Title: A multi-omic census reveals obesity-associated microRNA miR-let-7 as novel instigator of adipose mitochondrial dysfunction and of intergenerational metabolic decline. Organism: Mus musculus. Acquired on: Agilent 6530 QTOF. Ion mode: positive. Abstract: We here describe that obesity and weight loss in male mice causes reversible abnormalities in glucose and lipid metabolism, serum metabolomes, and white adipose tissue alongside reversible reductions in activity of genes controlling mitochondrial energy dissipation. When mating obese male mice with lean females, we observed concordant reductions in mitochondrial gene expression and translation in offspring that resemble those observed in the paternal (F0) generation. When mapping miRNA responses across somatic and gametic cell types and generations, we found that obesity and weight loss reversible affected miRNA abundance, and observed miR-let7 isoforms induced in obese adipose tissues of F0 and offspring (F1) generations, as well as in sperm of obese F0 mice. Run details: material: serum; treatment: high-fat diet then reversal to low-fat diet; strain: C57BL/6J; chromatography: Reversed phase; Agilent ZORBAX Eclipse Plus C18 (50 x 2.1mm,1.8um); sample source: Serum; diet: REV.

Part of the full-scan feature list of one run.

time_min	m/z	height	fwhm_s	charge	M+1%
3.98	256.176	1.4e5	2	1	11
3.98	277.106	2.4e4	2	1	11
4.01	253.129	6.8e4	2	1	12
4.01	270.155	6.0e4	2	1	12
4.01	549.212	8.1e3	1	-	-
4.01	275.111	2.1e5	2	1	11
4.01	291.084	2.4e4	2	1	13
4.01	297.092	1.0e4	2	-	-
4.02	457.218	1.4e4	2	1	30
4.03	205.098	1.8e6	2	1	13
4.03	188.071	6.4e5	2	1	11
4.03	409.187	4.2e4	2	1	26
4.03	146.060	2.8e4	2	1	11
4.03	159.092	2.5e4	2	-	-
4.03	227.080	1.7e4	2	1	15
4.03	132.081	1.7e4	2	-	-
4.03	144.080	1.6e4	2	1	12
4.03	243.054	1.2e4	1	-	-
4.03	143.072	1.1e4	2	-	-
4.03	118.069	1.1e4	2	1	11
4.03	130.065	1.1e4	2	1	16
4.03	979.944	9.3e3	2	2	93
4.03	495.158	7.5e3	1	1	25
4.03	653.634	6.9e3	2	3	88
4.03	170.060	6.1e3	2	-	-
4.03	667.195	5.5e3	1	-	-
4.03	142.065	4.6e3	2	-	-
4.03	117.061	4.5e3	2	-	-
4.03	473.176	7.5e4	2	1	18
4.03	451.194	4.7e4	2	1	19
4.03	227.079	1.2e4	2	1	23
4.03	489.149	8.5e3	2	1	22
4.04	898.921	2.6e5	2	2	94
4.04	925.879	7.9e3	3	2	84
4.05	599.617	2.6e5	2	3	95
4.05	289.090	7.7e3	2	1	10
4.05	617.591	6.4e3	2	3	77
4.05	909.910	1.5e4	2	2	96
4.05	606.944	4.9e3	2	3	109
4.06	463.694	4.4e3	2	2	30
4.06	463.445	4.3e3	2	2	55
4.06	487.157	4.5e3	3	1	18
4.07	457.757	7.8e3	2	2	40
4.07	914.505	4.9e3	2	1	67
4.07	565.933	1.2e4	2	3	95
4.07	848.395	6.7e3	2	2	80
4.07	848.894	5.3e3	3	-	-
4.08	261.144	8.3e4	2	1	14
4.08	390.174	5.0e3	2	-	-
4.10	849.346	3.8e4	2	2	82
4.10	889.322	2.7e4	2	2	86
4.10	900.317	1.5e4	2	2	96
4.10	611.190	5.0e3	3	3	75
4.10	916.284	4.8e3	2	2	82
4.10	611.523	4.2e3	3	3	57
4.10	367.151	1.4e4	2	-	-
4.11	495.221	4.4e4	2	1	19
4.11	517.203	3.7e4	2	1	20
4.12	300.203	2.5e5	2	1	13
4.12	305.158	2.2e5	2	1	12
4.12	283.176	1.2e5	2	1	13
4.12	321.132	1.8e4	2	1	15
4.12	318.169	7.9e3	2	3	64
4.12	476.748	5.6e3	2	1	25
4.16	319.137	1.7e5	2	1	13
4.16	314.181	1.2e5	2	1	14
4.16	297.155	4.1e4	2	1	14
4.16	335.110	1.5e4	2	-	-
4.16	341.118	1.2e4	3	-	-
4.16	407.159	5.2e3	2	-	-
4.16	289.126	8.6e3	2	1	15
4.16	284.172	4.4e3	3	1	18
4.18	158.082	7.6e3	2	1	14
4.19	539.246	4.2e4	2	1	22
4.19	561.228	3.9e4	2	1	22
4.19	295.129	2.8e4	2	1	15
4.19	556.273	1.7e4	2	1	25
4.21	274.110	5.6e3	2	-	-
4.22	232.095	1.3e4	1	1	20
4.22	344.229	2.4e5	2	1	16
4.22	349.184	9.9e4	2	1	15
4.22	327.201	4.2e4	2	1	17
4.22	365.158	1.3e4	2	1	21
4.22	210.113	1.3e4	2	-	-
4.22	901.895	1.1e4	2	2	72
4.22	114.087	4.3e3	4	-	-
4.23	318.198	1.7e4	2	-	-
4.23	246.170	1.6e4	2	-	-
4.24	547.582	1.2e4	2	3	87
4.24	565.555	4.9e3	2	3	72
4.25	820.870	2.5e5	2	2	84
4.25	831.860	2.1e4	2	2	83
4.25	771.294	4.8e4	3	2	73
4.25	605.254	2.4e4	2	1	25
4.25	476.271	1.5e4	2	1	21
4.25	782.285	7.7e3	3	2	72
4.25	823.255	6.0e3	3	2	73
4.25	830.245	4.9e3	3	2	69
4.25	823.366	4.6e3	2	-	-
4.26	583.272	1.5e4	2	1	25
4.26	600.298	1.4e4	2	1	25
4.26	838.231	7.5e3	3	2	82
4.26	811.272	5.1e3	3	2	78
4.26	729.368	6.3e3	2	2	98
4.27	358.208	9.6e4	2	1	18
4.27	363.163	8.5e4	2	1	16
4.27	341.181	1.5e4	2	-	-
4.27	379.138	9.3e3	2	1	18
4.27	160.097	1.0e4	2	1	9
4.28	246.171	2.2e4	2	1	12
4.28	328.198	6.0e3	2	-	-
4.28	333.152	6.0e3	2	-	-
4.28	770.346	1.0e4	2	2	73
4.28	317.121	6.3e3	2	-	-
4.29	276.127	2.5e4	2	1	16
4.29	130.159	1.9e4	4	1	10
4.29	577.766	1.4e4	2	2	59
4.30	217.098	1.8e4	2	1	16
4.30	595.071	4.4e3	2	-	-
4.31	388.255	1.3e5	2	1	18
4.31	393.210	3.9e4	2	1	18
4.31	649.280	1.4e4	2	1	28
4.31	371.228	1.3e4	2	-	-
4.31	627.299	1.3e4	2	1	30
4.31	644.326	1.2e4	2	1	29
4.31	409.183	5.9e3	2	-	-
4.33	270.191	1.0e4	2	1	14
4.33	275.147	8.9e3	1	-	-
4.33	253.166	4.6e3	2	-	-
4.34	334.141	9.4e3	2	1	23
4.34	141.959	6.3e3	31	-	-
4.35	402.233	8.0e4	2	1	17
4.35	407.189	4.2e4	2	1	18
4.35	429.171	9.3e3	2	1	18
4.35	385.207	7.6e3	2	-	-
4.35	423.162	6.5e3	2	-	-
4.36	260.090	2.7e4	3	1	14
4.36	220.097	1.7e4	2	1	15
4.36	497.189	8.4e3	2	1	30
4.36	347.158	7.5e3	2	2	32
4.36	688.352	7.2e3	2	1	28
4.36	693.305	5.9e3	2	1	28
4.36	336.167	4.9e3	3	2	35
4.37	372.223	7.8e3	2	1	18
4.37	671.325	4.3e3	2	1	33
4.38	166.086	1.1e4	2	-	-
4.38	432.281	6.4e4	2	1	20
4.38	437.236	1.7e4	2	1	24
4.38	308.034	1.7e4	2	-	-
4.38	160.097	1.0e4	2	-	-
4.38	330.016	7.4e3	2	-	-
4.38	415.255	4.3e3	2	-	-
4.39	356.192	4.6e3	2	1	20
4.39	361.147	5.9e3	2	1	18
4.41	122.059	4.4e4	2	1	9
4.41	160.133	2.3e4	2	1	11
4.41	114.127	5.7e3	2	-	-
4.41	366.694	5.5e3	2	2	38
4.41	369.171	6.4e3	2	2	31
4.41	358.182	4.6e3	2	-	-
4.42	802.903	1.1e4	2	2	81
4.42	446.260	4.0e4	2	1	22
4.42	451.216	1.8e4	2	-	-
4.42	473.197	5.1e3	2	-	-
4.43	275.101	7.0e3	2	-	-
4.44	314.218	7.2e3	2	-	-
4.44	149.024	6.1e3	2	-	-
4.44	476.307	3.0e4	2	1	25
4.44	481.262	9.0e3	2	1	22
4.45	388.707	5.8e3	2	1	14
4.47	215.126	4.5e4	4	1	12
4.47	193.144	1.8e4	4	1	14
4.47	400.220	4.6e3	3	1	24
4.49	490.285	2.1e4	2	1	26
4.49	495.241	8.5e3	2	1	28
4.49	410.720	4.8e3	2	2	38
4.50	180.066	1.3e4	2	-	-
4.50	105.035	6.1e3	2	-	-
4.50	520.332	1.8e4	2	1	25
4.50	525.287	4.5e3	2	1	29
4.52	64.017	1.4e4	27	-	-
4.53	298.163	4.4e3	2	-	-
4.54	534.312	8.8e3	2	1	30
4.55	564.359	9.4e3	2	1	29
4.55	977.494	7.4e3	3	-	-
4.56	977.244	6.6e3	3	2	94
4.56	977.994	4.3e3	2	-	-
4.57	176.038	9.1e3	2	1	10
4.57	224.041	6.6e3	2	1	13
4.57	905.230	5.9e3	3	-	-
4.58	210.110	1.3e4	2	1	12
4.58	905.427	5.7e3	2	-	-
4.58	754.357	5.1e3	3	3	124
4.58	905.626	4.8e3	3	-	-
4.58	170.118	4.5e3	2	-	-
4.58	754.523	6.1e3	3	3	80
4.59	271.116	5.5e3	2	-	-
4.59	578.337	4.3e3	2	1	29
4.60	608.383	7.0e3	2	1	35
4.61	263.069	5.4e4	2	1	10
4.61	285.051	1.2e4	2	1	15
4.61	226.105	5.8e3	3	-	-
4.62	225.111	4.7e3	2	-	-
4.63	172.097	4.7e3	2	-	-
4.64	652.411	4.6e3	2	1	32
4.66	941.457	5.1e3	2	2	104
4.66	260.186	7.1e4	2	1	15
4.66	427.197	6.1e3	2	-	-
4.67	304.211	4.9e3	2	-	-
4.68	137.132	4.9e3	3	-	-
4.68	194.082	1.6e4	2	-	-
4.70	174.113	8.2e3	1	1	11
4.71	226.144	1.6e4	2	1	14
4.71	266.136	9.4e3	2	1	19
4.73	312.142	1.5e4	2	1	17
4.80	307.095	4.1e5	2	1	12
4.80	329.077	1.4e5	2	1	14
4.80	613.181	1.3e5	2	1	26
4.80	635.162	7.8e4	2	1	27
4.80	657.144	3.8e4	2	1	28
4.80	304.192	2.0e4	2	1	21
4.80	345.048	1.3e4	3	1	18
4.80	651.131	1.1e4	2	1	30
4.80	667.100	9.7e3	2	1	28
4.80	361.014	7.7e3	3	1	20
4.80	973.184	6.8e3	2	1	41
4.80	673.116	6.1e3	2	1	33
4.80	351.060	4.8e3	4	1	17
4.80	181.011	5.3e3	3	2	20
4.82	811.402	7.1e3	2	1	49
4.82	933.460	1.3e5	2	2	106
4.82	622.643	4.1e4	2	3	96
4.82	944.449	3.8e4	2	2	100
4.82	952.436	5.4e3	2	2	84
4.83	955.439	5.3e3	2	2	106
4.85	174.112	6.8e3	2	-	-
4.86	983.486	5.8e3	2	-	-
4.86	285.131	5.6e3	2	-	-
4.88	376.137	6.4e3	2	1	24
4.90	981.052	6.0e3	3	-	-
4.90	980.899	5.0e3	2	-	-
4.90	174.113	1.2e4	2	1	10
4.90	980.911	5.5e3	3	-	-
4.91	373.103	3.1e4	5	1	15
4.92	351.122	7.3e4	3	1	16
4.92	701.234	6.3e3	2	1	31
5.01	433.103	1.8e4	3	1	18
5.01	811.267	4.3e3	2	1	31
5.02	395.149	3.5e5	2	1	18
5.02	417.130	2.6e5	3	1	17
5.02	833.251	2.1e4	2	1	37
5.02	789.286	1.8e4	2	1	36
5.02	439.113	4.3e3	4	-	-
5.03	845.389	5.8e3	2	1	59
5.09	439.174	4.3e5	2	1	20
5.09	461.156	2.6e5	3	1	19
5.09	477.128	2.1e4	3	1	19
5.09	921.302	1.6e4	2	1	42
5.09	308.150	7.3e3	2	-	-
5.10	483.138	7.6e3	3	-	-
5.15	483.200	3.4e5	3	1	21
5.15	505.182	2.0e5	3	1	23
5.16	521.154	2.1e4	3	1	25
5.16	1009.354	6.8e3	2	1	46
5.20	527.226	3.7e5	2	1	23
5.20	549.208	1.9e5	3	1	22
5.20	544.252	3.9e4	2	1	27
5.20	565.180	2.0e4	2	1	26
5.24	609.206	1.4e4	2	1	27
5.24	571.252	2.0e5	2	1	26
5.24	593.234	1.2e5	2	1	27
5.24	588.279	8.7e4	3	1	27
5.24	631.188	4.3e3	3	1	25
5.28	615.277	8.2e4	2	1	28
5.28	632.304	8.0e4	2	1	30
5.28	637.259	7.5e4	2	1	28
5.28	659.241	1.9e4	1	1	30
5.28	653.233	8.6e3	2	1	30
5.28	207.159	3.0e4	2	1	13
5.28	229.140	1.3e4	2	1	12
5.28	224.186	1.1e4	2	-	-
5.31	676.333	5.7e4	2	1	32
5.31	681.288	4.6e4	2	1	30
5.31	659.305	3.3e4	2	1	35
5.31	697.261	4.8e3	3	1	39
5.34	720.358	2.9e4	2	1	34
5.34	725.313	2.1e4	2	1	35
5.34	703.329	1.5e4	2	1	34
5.36	764.384	9.7e3	2	1	35
5.36	769.338	6.0e3	2	1	41
5.36	747.353	4.3e3	2	1	34
5.37	183.101	7.4e3	2	-	-
5.37	205.083	4.2e3	2	-	-
5.41	100.076	6.3e3	10	1	9
5.44	244.155	1.8e5	2	1	13
5.44	227.128	1.7e5	2	1	13
5.44	249.110	1.2e5	3	1	12
5.44	121.057	2.6e4	2	-	-
5.44	265.084	1.3e4	2	1	13
5.44	165.090	1.1e4	2	1	13
5.44	133.085	4.4e3	2	1	8
5.48	191.070	3.8e4	2	1	12
5.48	209.082	1.7e4	2	1	17
5.49	271.155	3.3e5	2	1	15
5.49	288.182	3.2e5	2	1	15
5.49	293.137	2.4e5	2	1	14
5.49	309.110	2.1e4	2	1	17
5.49	77.039	5.0e3	7	-	-
5.51	202.144	5.5e3	2	-	-
5.53	332.208	5.8e5	2	1	18
5.53	337.163	3.0e5	2	1	16
5.53	315.181	1.8e5	2	1	17
5.53	353.137	2.7e4	2	1	17
5.55	381.189	2.2e5	2	1	20
5.55	397.162	2.5e4	2	1	21
5.56	376.234	5.7e5	2	1	20
5.56	359.207	8.3e4	2	1	20
5.56	302.160	4.8e3	2	1	16
5.56	221.083	4.9e3	2	-	-
5.57	420.260	5.1e5	2	1	21
5.57	425.214	1.2e5	2	1	21
5.57	403.232	4.2e4	2	1	22
5.57	441.188	2.3e4	2	1	22
5.59	346.186	4.3e3	2	1	16
5.59	464.286	3.1e5	2	1	24
5.59	469.240	6.6e4	2	1	24
5.59	485.214	1.8e4	2	1	24
5.59	447.259	1.8e4	2	-	-
5.60	513.266	3.4e4	2	1	26
5.60	529.241	1.0e4	2	1	29
5.60	491.284	7.7e3	2	1	27
5.61	508.312	1.6e5	2	1	26
5.61	552.338	6.8e4	2	1	31
5.61	557.293	1.5e4	2	1	28
5.62	596.364	2.4e4	2	1	34
5.62	601.319	4.8e3	2	1	32
5.63	640.390	7.5e3	2	1	34
5.64	244.191	1.0e4	2	-	-
5.64	226.179	4.7e3	2	1	18
5.64	266.173	6.2e3	2	-	-
5.70	406.202	4.7e3	2	1	37
5.71	274.275	2.1e4	2	1	18
5.71	373.274	1.5e4	2	1	29
5.73	175.075	7.1e3	2	1	12
5.73	193.086	5.0e3	2	-	-
5.87	391.284	1.1e4	2	1	28
5.87	373.274	8.2e3	2	1	28
5.88	365.278	1.5e4	2	1	26
5.88	343.295	9.7e3	2	-	-
5.90	228.269	5.7e4	2	1	17
5.92	256.300	3.0e4	2	1	21
5.92	616.178	5.3e3	2	1	39
5.98	559.171	4.5e3	3	1	32
6.01	404.228	4.7e3	2	-	-
6.02	302.304	4.9e3	2	1	21
6.02	360.203	7.0e3	2	1	19
6.03	316.176	6.9e3	2	1	18
6.04	603.195	9.5e3	3	1	32
6.07	647.221	8.2e3	3	1	36
6.10	227.126	3.2e4	2	1	11
6.10	205.144	1.6e4	2	1	13
6.10	87.044	7.7e3	2	-	-
6.10	222.170	4.5e3	2	-	-
6.12	155.107	6.5e3	2	-	-
6.13	373.275	7.9e3	3	-	-
6.13	426.321	6.1e3	2	1	32
6.13	355.264	4.3e3	2	1	29
6.15	233.154	5.3e3	2	1	17
6.18	340.357	4.4e3	3	1	24
6.19	304.299	5.6e3	2	1	28
6.20	256.300	7.0e4	2	1	19
6.24	158.154	2.5e4	2	1	11
6.24	342.372	4.3e3	2	1	27
6.26	340.357	6.3e3	2	1	26
6.32	371.327	4.9e3	2	1	26
6.32	393.310	4.5e3	2	1	20
6.34	298.347	5.9e3	2	1	23
6.38	380.257	1.1e4	2	1	21
6.39	423.235	4.9e3	5	1	32
6.40	261.148	5.3e3	2	-	-
6.42	177.055	3.5e4	2	1	12
6.42	223.097	2.5e4	2	1	13
6.42	149.023	1.3e4	2	1	7
6.43	457.159	4.7e3	2	1	20
6.45	284.331	6.4e3	2	1	27
6.46	409.176	8.7e3	2	-	-
6.46	387.192	4.4e3	2	-	-
6.47	235.133	6.2e3	2	1	16
6.51	495.127	6.1e3	2	1	27
6.52	326.379	1.8e5	2	1	23
6.55	485.190	8.1e3	4	1	30
6.55	501.164	5.1e3	4	1	26
6.55	480.235	4.7e3	4	1	30
6.60	121.051	3.5e4	161	-	-
6.61	494.324	8.1e3	3	1	38
6.61	104.107	8.2e3	3	1	6
6.68	485.190	1.3e4	4	1	28
6.69	480.235	8.1e3	3	1	28
6.69	501.164	6.3e3	3	1	26
6.69	520.339	4.6e3	2	-	-
